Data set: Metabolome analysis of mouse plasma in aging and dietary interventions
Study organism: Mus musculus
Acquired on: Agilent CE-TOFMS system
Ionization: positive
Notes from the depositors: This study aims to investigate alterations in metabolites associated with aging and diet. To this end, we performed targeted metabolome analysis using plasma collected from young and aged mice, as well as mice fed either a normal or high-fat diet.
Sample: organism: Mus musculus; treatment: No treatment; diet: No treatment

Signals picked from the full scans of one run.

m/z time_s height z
66.615 2261 4.6e3 -
67.011 2261 3.1e3 -
83.149 2262 2.6e3 -
66.019 2263 9.1e3 -
66.644 2263 4.4e3 -
66.771 2266 3.9e3 -
66.160 2267 1.3e4 -
66.465 2269 5.7e3 -
65.762 2269 1.4e4 -
163.008 2270 3.3e3 -
66.230 2271 8.4e3 -
97.172 2271 4.2e3 -
55.037 2272 1.1e4 -
65.968 2272 9.2e3 -
67.275 2272 2.9e3 -
66.206 2273 8.9e3 -
68.998 2273 6.0e3 -
359.245 2273 8.7e3 -
116.986 2273 4.5e3 -
153.031 2274 5.9e3 -
177.007 2274 3.2e3 -
179.029 2274 2.7e3 -
66.484 2275 5.4e3 -
153.035 2276 5.4e3 -
66.672 2277 4.6e3 -
68.017 2277 3.9e3 -
93.019 2278 6.4e3 -
66.785 2278 3.8e3 -
195.035 2278 2.9e3 -
182.033 2278 2.7e3 -
66.780 2279 4.0e3 -
297.238 2279 3.1e3 -
83.149 2279 2.8e3 -
66.160 2279 1.3e4 -
66.028 2280 8.9e3 -
66.691 2280 4.5e3 -
153.031 2280 4.5e3 -
66.921 2280 3.7e3 -
66.898 2281 3.6e3 -
66.945 2281 3.3e3 -
183.211 2281 2.6e3 -
66.964 2287 3.5e3 -
249.089 2287 3.0e3 -
211.041 2288 2.8e3 -
64.980 2289 2.8e3 -
67.021 2289 3.2e3 -
67.304 2291 2.6e3 -
65.939 2292 9.8e3 -
66.305 2293 7.1e3 -
108.067 2293 4.1e3 -
293.071 2294 6.1e3 1
237.046 2294 5.3e3 -
251.047 2294 4.9e3 -
63.045 2294 4.7e3 -
223.041 2294 4.7e3 -
297.245 2294 2.7e3 -
295.064 2295 1.3e4 -
309.051 2295 1.2e4 -
205.030 2295 1.1e4 -
75.076 2295 5.9e3 -
265.026 2295 5.4e3 -
203.055 2295 4.9e3 -
235.069 2295 4.4e3 1
75.046 2295 4.1e3 -
177.058 2295 3.1e3 -
109.051 2295 2.9e3 -
249.051 2295 2.8e3 -
219.020 2295 2.7e3 -
249.089 2297 4.8e3 -
107.072 2297 4.1e3 -
67.313 2297 2.8e3 -
225.041 2298 3.7e3 -
165.053 2298 2.9e3 -
66.182 2301 1.3e4 -
191.039 2301 6.0e3 -
309.060 2303 3.5e3 -
183.215 2303 3.0e3 -
174.993 2304 5.3e3 -
116.986 2304 3.2e3 -
211.046 2304 2.7e3 -
93.024 2305 7.1e3 -
207.024 2305 6.5e3 -
135.022 2305 2.8e3 -
135.002 2305 4.6e3 -
66.926 2308 3.3e3 -
66.024 2309 8.8e3 -
66.253 2309 7.9e3 -
66.277 2309 7.4e3 -
355.281 2310 6.3e3 -
66.803 2311 3.9e3 -
68.017 2311 4.0e3 -
107.069 2311 3.7e3 -
66.983 2311 3.3e3 -
83.149 2313 2.7e3 -
153.035 2315 6.2e3 -
66.230 2315 8.5e3 -
182.032 2315 2.9e3 -
153.031 2316 6.3e3 -
66.879 2317 3.6e3 -
67.021 2317 3.3e3 -
93.085 2317 7.6e3 -
116.996 2317 6.1e3 -
68.022 2317 3.9e3 -
67.237 2317 3.0e3 -
66.370 2320 6.5e3 -
66.253 2321 8.0e3 -
66.775 2321 4.1e3 -
66.160 2323 1.3e4 -
66.277 2323 7.3e3 -
66.690 2324 4.3e3 -
66.742 2327 3.9e3 -
182.033 2327 2.7e3 -
66.305 2327 7.6e3 -
64.984 2327 2.7e3 -
66.898 2328 3.7e3 -
55.037 2329 1.1e4 -
66.450 2329 6.0e3 -
68.997 2329 5.4e3 -
75.075 2329 5.3e3 -
487.365 2332 2.9e3 -
66.230 2333 8.0e3 -
153.035 2333 6.0e3 -
83.149 2333 2.7e3 -
66.493 2333 5.6e3 -
182.038 2333 2.6e3 -
65.996 2334 9.0e3 -
297.245 2334 2.7e3 -
197.229 2335 2.6e3 -
93.019 2336 7.1e3 -
66.028 2337 9.2e3 -
65.967 2337 9.4e3 -
93.023 2337 6.5e3 -
67.167 2337 3.4e3 -
87.080 2337 2.8e3 -
125.034 2339 3.1e3 -
93.087 2340 6.5e3 -
311.254 2340 5.3e3 -
162.996 2340 5.0e3 -
297.239 2340 3.0e3 -
153.035 2341 6.0e3 -
67.332 2341 2.6e3 -
55.037 2343 1.1e4 -
66.206 2343 1.3e4 -
65.902 2344 1.0e4 -
66.662 2344 4.5e3 -
97.211 2346 2.8e3 -
66.624 2347 4.4e3 -
67.171 2349 3.6e3 -
66.436 2350 5.8e3 -
83.149 2351 2.9e3 -
182.038 2351 2.8e3 -
116.996 2351 5.9e3 -
55.037 2353 1.1e4 -
162.990 2353 4.0e3 -
67.242 2353 3.0e3 -
93.023 2353 6.0e3 -
66.019 2354 9.1e3 -
66.893 2355 3.5e3 -
385.291 2357 2.6e3 -
66.888 2358 3.5e3 -
67.290 2358 2.7e3 -
68.998 2359 5.8e3 -
66.484 2359 5.3e3 -
67.323 2359 2.8e3 -
65.832 2360 1.1e4 -
66.578 2360 4.7e3 -
66.926 2360 3.4e3 -
93.019 2361 6.4e3 -
311.260 2361 4.0e3 -
457.344 2361 3.0e3 -
67.361 2362 2.7e3 -
66.024 2365 9.0e3 -
487.366 2365 2.9e3 -
66.160 2366 1.3e4 -
457.335 2367 3.2e3 -
66.427 2369 5.8e3 -
66.709 2369 4.1e3 -
68.020 2370 4.2e3 -
385.290 2370 2.8e3 -
66.024 2372 9.1e3 -
153.035 2372 6.4e3 -
311.254 2376 4.6e3 -
67.025 2376 3.3e3 -
116.996 2377 4.7e3 -
66.785 2377 3.8e3 -
83.149 2377 2.8e3 -
297.245 2377 2.7e3 -
182.032 2379 2.9e3 -
67.294 2379 2.7e3 -
97.171 2380 6.4e3 -
97.202 2380 3.7e3 -
457.345 2380 3.0e3 -
67.020 2381 3.2e3 -
297.239 2382 3.1e3 -
67.209 2382 2.9e3 -
66.324 2383 6.8e3 -
135.027 2383 3.6e3 -
116.996 2383 5.3e3 -
66.700 2383 4.3e3 -
125.039 2385 2.6e3 -
107.072 2385 3.9e3 -
68.023 2389 4.2e3 -
66.474 2389 5.4e3 -
67.016 2389 3.3e3 -
297.245 2389 2.9e3 -
385.298 2389 2.7e3 -
122.059 2391 3.3e3 -
55.037 2393 1.1e4 -
311.260 2394 4.5e3 -
66.455 2395 5.6e3 -
182.032 2395 3.0e3 -
67.299 2395 2.7e3 -
68.019 2395 4.1e3 -
65.799 2397 1.3e4 -
67.327 2397 2.7e3 -
75.080 2397 6.3e3 -
182.037 2399 3.0e3 -
84.962 2400 3.3e3 -
297.238 2400 2.8e3 -
162.995 2401 4.7e3 -
66.578 2401 4.9e3 -
66.615 2402 4.8e3 -
68.020 2403 3.9e3 -
69.000 2405 5.5e3 -
487.358 2405 3.2e3 -
182.038 2405 2.9e3 -
355.281 2406 6.2e3 -
55.037 2408 1.0e4 -
83.149 2408 2.7e3 -
385.290 2409 2.6e3 -
116.996 2410 5.7e3 -
297.238 2410 2.8e3 -
66.738 2411 4.0e3 -
66.196 2413 9.9e3 -
66.343 2413 6.5e3 -
66.230 2414 8.6e3 -
66.860 2414 3.6e3 -
67.247 2414 3.0e3 -
66.643 2415 4.6e3 -
66.160 2417 1.3e4 -
66.253 2417 7.7e3 -
251.073 2417 3.2e3 -
182.037 2418 2.9e3 -
413.323 2419 3.6e3 -
311.254 2419 4.9e3 -
68.022 2421 4.1e3 -
152.047 2423 2.8e3 -
55.037 2424 1.1e4 -
153.035 2426 6.5e3 -
183.211 2426 2.6e3 -
130.051 2427 4.0e3 -
65.958 2427 9.5e3 -
385.290 2428 2.7e3 -
66.181 2429 1.3e4 -
66.926 2429 3.6e3 -
83.149 2430 2.9e3 -
66.296 2431 7.1e3 -
69.000 2431 5.2e3 -
66.671 2431 4.7e3 -
413.323 2431 3.9e3 -
66.827 2431 3.8e3 -
64.979 2431 2.7e3 -
67.313 2433 2.6e3 -
67.166 2434 3.7e3 -
125.039 2434 2.6e3 -
153.035 2435 6.3e3 -
83.149 2435 3.4e3 -
65.874 2436 1.1e4 -
487.365 2437 2.8e3 -
65.846 2439 1.1e4 -
66.502 2439 5.2e3 -
68.024 2439 4.1e3 -
297.238 2439 2.8e3 -
66.714 2439 4.2e3 -
97.211 2440 2.6e3 -
311.260 2441 4.3e3 -
487.358 2441 3.1e3 -
68.997 2441 6.1e3 -
182.032 2441 3.0e3 -
66.160 2442 1.3e4 -
153.031 2442 6.6e3 -
67.162 2443 3.5e3 -
67.021 2443 3.3e3 -
66.230 2445 8.2e3 -
67.200 2446 3.2e3 -
66.502 2447 5.4e3 -
66.305 2448 7.1e3 -
69.000 2448 5.1e3 -
66.024 2449 8.9e3 -
487.360 2450 3.6e3 -
66.662 2451 4.5e3 -
67.351 2451 2.6e3 -
153.031 2452 6.7e3 -
64.018 2452 3.3e3 -
66.450 2453 5.8e3 -
313.016 2453 4.6e3 1
182.032 2453 2.8e3 -
331.030 2453 4.2e3 -
233.006 2455 5.7e3 -
251.018 2456 2.9e3 -
153.035 2457 5.4e3 -
97.211 2457 2.7e3 -
65.785 2459 1.4e4 -
67.162 2460 3.6e3 -
66.813 2461 4.0e3 -
68.023 2462 4.0e3 -
87.081 2462 2.9e3 -
153.035 2464 6.0e3 -
66.888 2465 3.7e3 -
66.277 2467 7.7e3 -
311.260 2467 4.3e3 -
153.035 2471 6.5e3 -
67.285 2471 3.0e3 -
66.964 2472 3.4e3 -
182.037 2473 3.0e3 -
66.521 2473 5.2e3 -
487.365 2473 3.0e3 -
153.030 2474 7.2e3 -
107.069 2474 3.6e3 -
413.323 2475 3.7e3 -
67.257 2475 2.9e3 -
66.230 2476 8.4e3 -
66.160 2477 1.3e4 -
66.907 2481 3.4e3 -
64.980 2481 2.7e3 -
68.023 2482 4.0e3 -
297.245 2483 2.7e3 -
97.211 2483 2.7e3 -
66.465 2485 5.6e3 -
66.160 2485 1.3e4 -
66.206 2486 9.7e3 -
68.019 2487 3.6e3 -
65.967 2487 9.6e3 -
67.342 2487 2.8e3 -
135.027 2488 3.5e3 -
297.238 2489 2.9e3 -
66.531 2491 5.3e3 -
311.254 2494 4.6e3 -
97.171 2495 8.4e3 -
97.202 2495 5.4e3 -
83.149 2495 2.9e3 -
67.238 2495 3.0e3 -
355.280 2497 6.4e3 -
64.975 2498 2.7e3 -
413.323 2499 3.7e3 -
68.019 2500 4.0e3 -
67.185 2501 3.2e3 -
67.299 2501 2.7e3 -
68.075 2501 2.6e3 -
67.342 2501 2.6e3 -
66.160 2503 1.3e4 -
67.323 2503 2.6e3 -
215.019 2503 3.6e3 -
66.662 2505 4.4e3 -
68.023 2505 4.2e3 -
65.977 2506 9.3e3 -
66.775 2506 3.9e3 -
311.260 2507 4.3e3 -
487.360 2508 3.4e3 -
153.031 2509 6.4e3 -
182.032 2509 3.5e3 -
67.025 2509 3.3e3 -
66.973 2511 3.1e3 -
297.245 2511 2.7e3 -
385.290 2511 2.8e3 -
65.921 2513 1.0e4 -
65.939 2515 9.6e3 -
153.030 2515 7.1e3 -
311.260 2516 4.5e3 -
66.818 2516 3.9e3 -
68.022 2519 4.4e3 -
67.247 2519 3.0e3 -
183.211 2519 2.6e3 -
66.024 2521 9.0e3 -
66.921 2522 3.3e3 -
66.408 2523 6.1e3 -
67.332 2523 2.7e3 -
311.260 2523 4.6e3 -
55.037 2524 1.2e4 -
68.023 2524 4.3e3 -
66.992 2524 3.4e3 -
87.081 2524 3.0e3 -
67.266 2524 3.0e3 -
66.625 2525 4.6e3 -
66.818 2525 4.3e3 -
133.035 2527 1.2e4 -
153.030 2527 6.9e3 -
67.162 2529 3.4e3 -
66.305 2530 7.0e3 -
413.323 2531 3.7e3 -
385.290 2531 2.6e3 -
487.358 2532 2.9e3 -
68.022 2533 4.1e3 -
66.766 2534 4.1e3 -
65.813 2535 1.2e4 -
67.209 2538 3.2e3 -
66.408 2539 6.0e3 -
116.996 2539 5.2e3 -
162.995 2539 4.6e3 -
66.610 2539 4.7e3 -
